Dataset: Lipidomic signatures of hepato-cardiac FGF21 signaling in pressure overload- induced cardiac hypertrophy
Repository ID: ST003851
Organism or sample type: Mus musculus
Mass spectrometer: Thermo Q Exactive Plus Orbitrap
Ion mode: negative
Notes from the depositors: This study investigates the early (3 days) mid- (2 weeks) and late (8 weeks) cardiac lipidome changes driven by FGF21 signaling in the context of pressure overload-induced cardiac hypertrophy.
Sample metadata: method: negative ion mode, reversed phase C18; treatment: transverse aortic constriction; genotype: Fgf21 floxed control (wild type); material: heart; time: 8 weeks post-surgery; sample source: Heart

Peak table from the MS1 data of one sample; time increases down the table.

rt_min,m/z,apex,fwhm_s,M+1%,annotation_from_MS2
6.81,828.577,3.1e7,10,49,
6.81,738.509,1.8e7,7,47,
6.81,838.434,5.7e5,6,46,
6.82,797.535,5.9e5,8,53,PG 38:4; C44H79O10P [M-H]-
6.87,156.894,4.7e5,23,-,
6.89,764.544,1.0e6,7,44,
6.94,786.530,9.4e5,13,49,PS 36:2; C42H78NO10P [M-H]-
6.94,159.893,4.8e5,19,-,
6.96,836.582,9.4e6,10,51,C47H83NO9P-
7.00,764.525,2.1e7,11,47,PE 38:5; C43H76NO8P [M-H]-
7.01,776.524,1.9e6,8,51,PE 39:6; C44H76NO8P [M-H]-
7.02,878.593,8.3e5,11,56,PC 40:6; C48H84NO8P [M+HCOO]-
7.04,864.450,4.9e5,11,58,
7.08,852.577,5.0e6,10,53,PC 38:5; C46H82NO8P [M+HCOO]-
7.08,887.566,3.5e6,7,52,PI 38:3; C47H85O13P [M-H]-
7.08,862.597,1.3e6,9,55,
7.12,714.509,1.3e7,9,45,
7.12,810.566,3.1e6,8,48,
7.12,790.540,2.2e6,10,54,PE 40:6; C45H78NO8P [M-H]-
7.12,814.433,8.1e5,7,54,
7.13,790.561,6.9e5,15,51,
7.13,895.443,5.2e5,13,-,
7.16,862.434,8.5e5,10,71,
7.16,1462.028,7.1e5,7,85,
7.17,746.514,2.1e8,8,49,
7.17,846.439,1.3e7,9,59,
7.17,1494.033,3.9e6,7,101,
7.17,924.394,2.6e6,10,45,
7.17,922.395,2.2e6,10,84,
7.17,921.395,1.8e6,10,-,
7.17,918.395,1.3e6,10,-,
7.17,844.444,9.0e5,8,30,
7.17,920.393,7.4e5,11,-,
7.21,919.399,6.0e5,10,-,
7.23,836.582,3.4e6,12,54,C46H82NO7P [M+HCOO]-
7.23,745.611,6.7e5,33,-,
7.23,162.892,5.7e5,6,-,
7.23,894.566,5.5e5,8,54,
7.27,899.566,7.8e5,9,46,PI 39:4; C48H85O13P [M-H]-
7.28,838.588,5.0e5,10,20,
